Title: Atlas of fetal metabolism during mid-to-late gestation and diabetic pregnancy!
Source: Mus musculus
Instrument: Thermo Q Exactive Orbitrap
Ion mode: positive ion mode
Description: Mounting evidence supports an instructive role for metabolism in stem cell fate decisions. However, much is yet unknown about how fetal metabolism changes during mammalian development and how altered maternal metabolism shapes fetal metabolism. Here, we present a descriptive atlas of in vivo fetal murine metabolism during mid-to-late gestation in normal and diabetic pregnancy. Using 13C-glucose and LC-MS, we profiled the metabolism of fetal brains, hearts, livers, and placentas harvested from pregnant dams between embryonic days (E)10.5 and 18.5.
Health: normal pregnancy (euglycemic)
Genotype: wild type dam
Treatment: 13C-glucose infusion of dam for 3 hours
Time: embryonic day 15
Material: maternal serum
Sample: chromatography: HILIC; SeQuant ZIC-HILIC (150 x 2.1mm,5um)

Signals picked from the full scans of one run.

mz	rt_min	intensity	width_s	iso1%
174.1485	15.41	5.1e3	38	-
129.0657	15.41	5.0e3	35	-
188.0914	15.41	5.0e3	32	-
166.0972	15.41	4.6e3	39	-
143.0393	15.47	1.4e5	151	5
119.0396	15.47	7.0e4	140	-
374.9021	15.47	4.5e4	95	-
202.0681	15.47	4.2e4	95	-
418.8917	15.47	3.8e4	98	-
438.8392	15.47	1.7e4	74	-
300.9217	15.47	1.5e4	91	-
257.1520	15.47	1.3e4	35	-
242.9065	15.47	1.3e4	112	-
536.8610	15.47	1.2e4	88	-
120.0236	15.47	1.2e4	119	-
160.9010	15.47	8.0e3	81	-
235.9771	15.47	6.1e3	70	-
198.1119	15.47	5.2e3	42	-
335.1565	15.47	5.0e3	53	-
219.9823	15.53	3.9e4	109	-
316.9901	15.53	6.8e3	74	-
262.9061	15.53	5.1e3	21	-
250.0502	15.59	7.0e4	130	8
258.9792	15.59	7.7e3	109	-
462.8811	15.59	6.0e3	63	-
118.0517	15.59	5.3e3	21	-
376.8898	15.59	5.0e3	35	-
378.8732	15.65	1.6e4	42	-
180.9035	15.65	1.2e4	130	-
164.9203	15.65	7.4e3	56	-
375.9021	15.65	6.0e3	81	-
239.0133	15.65	4.2e3	14	-
159.9954	15.71	1.3e4	74	-
384.9041	15.71	1.2e4	56	-
222.9456	15.71	8.7e3	98	-
142.9384	15.71	7.1e3	140	-
127.1117	15.71	5.2e3	49	-
212.0599	15.77	3.3e4	28	-
195.9824	15.77	3.2e4	95	-
422.8633	15.77	2.1e4	60	-
458.8844	15.77	1.2e4	53	-
440.8744	15.77	9.8e3	56	-
142.0263	15.77	9.4e3	56	-
178.9683	15.77	8.2e3	63	-
544.8026	15.77	7.8e3	32	-
240.9177	15.77	7.3e3	91	-
522.8219	15.77	7.3e3	38	-
203.0715	15.77	6.9e3	42	-
278.9270	15.77	4.9e3	21	-
144.9271	15.83	1.4e5	49	-
164.9297	15.83	8.0e4	77	-
184.9196	15.83	6.1e4	39	-
296.9251	15.83	3.8e4	63	-
340.9146	15.83	3.0e4	60	-
296.0505	15.83	2.0e4	56	-
266.9139	15.83	1.2e4	56	-
306.9273	15.83	1.2e4	42	-
139.1115	15.83	1.2e4	323	-
462.8561	15.83	9.8e3	49	-
215.0759	15.83	9.6e3	165	-
218.0418	15.83	7.0e3	53	-
118.0725	15.83	6.1e3	154	-
252.0483	15.83	6.0e3	46	-
288.1948	15.83	4.7e3	24	-
218.9481	15.88	3.6e4	39	-
186.9115	15.88	3.4e4	39	-
250.8909	15.88	3.0e4	28	-
362.8964	15.88	2.8e4	32	-
406.8862	15.88	2.6e4	39	-
524.8557	15.88	1.6e4	32	-
340.0401	15.88	1.5e4	46	-
528.8279	15.88	1.4e4	28	-
204.9222	15.88	1.4e4	32	-
262.9370	15.88	1.3e4	32	-
284.9192	15.88	1.2e4	21	-
188.0267	15.88	1.1e4	35	-
608.8378	15.88	9.3e3	24	-
225.9666	15.88	8.5e3	32	-
248.9116	15.88	7.8e3	35	-
246.9222	15.88	7.1e3	63	-
300.9092	15.88	6.2e3	14	-
255.0684	15.88	4.1e3	24	-
226.9037	15.94	3.3e4	21	-
266.8961	15.94	1.9e4	17	-
212.1786	15.94	1.7e4	45	-
362.0218	15.94	1.6e4	35	-
328.9089	15.94	1.3e4	21	-
402.0145	15.94	1.2e4	18	-
306.9011	15.94	1.1e4	18	-
396.8731	15.94	1.0e4	14	-
270.8934	15.94	9.7e3	18	-
550.8103	15.94	8.3e3	17	-
118.1002	15.94	6.4e3	175	-
145.0185	16.00	1.5e4	87	-
506.8489	16.00	9.4e3	24	-
444.8488	16.05	1.4e4	27	-
115.0754	16.05	1.0e4	219	-
128.1069	16.05	9.0e3	242	-
127.0752	16.05	8.7e3	212	-
146.1173	16.05	8.0e3	172	-
121.0188	16.05	7.2e3	67	-
194.1383	16.05	6.3e3	91	-
142.0052	16.11	3.4e4	59	-
212.0630	16.11	1.4e4	17	-
212.1307	16.11	1.4e4	27	-
126.0549	16.11	6.8e3	133	-
130.9573	16.22	2.0e5	10	-
140.9711	16.22	7.5e4	57	-
926.7823	16.22	6.6e4	26	-
256.0581	16.22	5.9e4	142	-
696.8175	16.22	5.2e4	20	-
873.8012	16.22	4.7e4	20	-
864.7814	16.22	3.0e4	23	-
843.3014	16.22	2.2e4	23	-
128.9707	16.27	2.5e5	10	-
811.8007	16.27	7.4e4	20	-
937.7737	16.27	5.8e4	20	-
895.7824	16.27	5.0e4	23	-
831.8099	16.27	4.8e4	20	-
180.9634	16.27	4.4e4	23	-
717.3285	16.27	4.1e4	20	-
128.9307	16.27	3.7e4	26	-
979.7644	16.27	3.3e4	23	-
915.7916	16.27	3.1e4	20	-
759.3194	16.27	3.1e4	23	-
948.7623	16.27	2.9e4	13	-
749.7996	16.27	2.5e4	20	-
166.9744	16.27	2.3e4	20	-
184.9608	16.27	2.3e4	57	-
801.3116	16.27	2.2e4	23	-
927.2833	16.27	1.9e4	17	-
128.9573	16.33	2.6e5	20	-
358.8924	16.33	2.5e5	20	-
168.9208	16.33	2.3e5	23	-
674.8362	16.33	2.3e5	20	-
169.0051	16.33	2.1e5	20	-
663.8453	16.33	2.0e5	16	-
530.8271	16.33	2.0e5	17	-
552.8089	16.33	2.0e5	17	-
968.7739	16.33	1.9e5	20	-
621.8543	16.33	1.9e5	20	-
614.8092	16.33	1.7e5	17	-
705.8361	16.33	1.6e5	20	-
758.8182	16.33	1.6e5	20	-
698.7913	16.33	1.5e5	20	-
946.7919	16.33	1.5e5	17	-
579.8632	16.33	1.4e5	17	-
906.7733	16.33	1.3e5	20	-
128.9597	16.33	1.2e5	20	-
643.8361	16.33	1.2e5	16	-
842.8006	16.33	1.2e5	20	-
128.9629	16.33	1.2e5	16	-
128.9464	16.33	1.2e5	26	-
685.8274	16.33	1.1e5	23	-
537.8724	16.33	1.0e5	13	-
234.8765	16.33	1.0e5	23	-
601.8451	16.33	1.0e5	20	-
727.8180	16.33	9.7e4	23	-
747.8277	16.33	9.0e4	20	-
234.8220	16.33	9.0e4	23	-
769.8097	16.33	8.9e4	20	-
789.8184	16.33	8.5e4	20	-
853.7916	16.33	7.8e4	23	-
559.8542	16.33	7.7e4	16	-
517.8635	16.33	7.1e4	13	-
760.7904	16.33	7.0e4	20	-
296.8596	16.33	6.1e4	17	-
234.9072	16.33	5.7e4	17	-
104.0084	16.33	5.7e4	26	-
168.9598	16.33	5.3e4	17	-
296.7813	16.33	5.2e4	20	-
206.9427	16.33	5.2e4	47	-
212.0322	16.33	4.6e4	26	-
633.3471	16.33	4.6e4	13	-
318.8349	16.33	4.6e4	17	-
475.8721	16.33	4.4e4	10	-
990.7559	16.33	4.3e4	23	-
168.9333	16.33	3.8e4	16	-
612.8367	16.33	3.7e4	23	-
209.9718	16.33	3.7e4	20	-
274.8845	16.33	3.6e4	17	-
664.3466	16.33	3.5e4	13	-
780.8000	16.33	3.5e4	26	-
665.8180	16.33	3.2e4	13	-
145.9798	16.33	3.0e4	23	-
88.9782	16.33	2.8e4	13	-
497.8540	16.33	2.3e4	13	-
380.8159	16.33	2.2e4	17	-
592.8265	16.38	3.0e5	17	-
676.8090	16.38	2.8e5	17	11
738.8089	16.38	2.7e5	17	-
105.0424	16.38	2.2e5	29	-
822.7915	16.38	2.0e5	17	-
486.8378	16.38	2.0e5	17	-
147.9977	16.38	2.0e5	26	-
590.8540	16.38	1.8e5	17	-
862.8102	16.38	1.7e5	17	-
211.9511	16.38	1.2e5	20	-
636.7908	16.38	1.2e5	17	-
190.9534	16.38	9.5e4	20	-
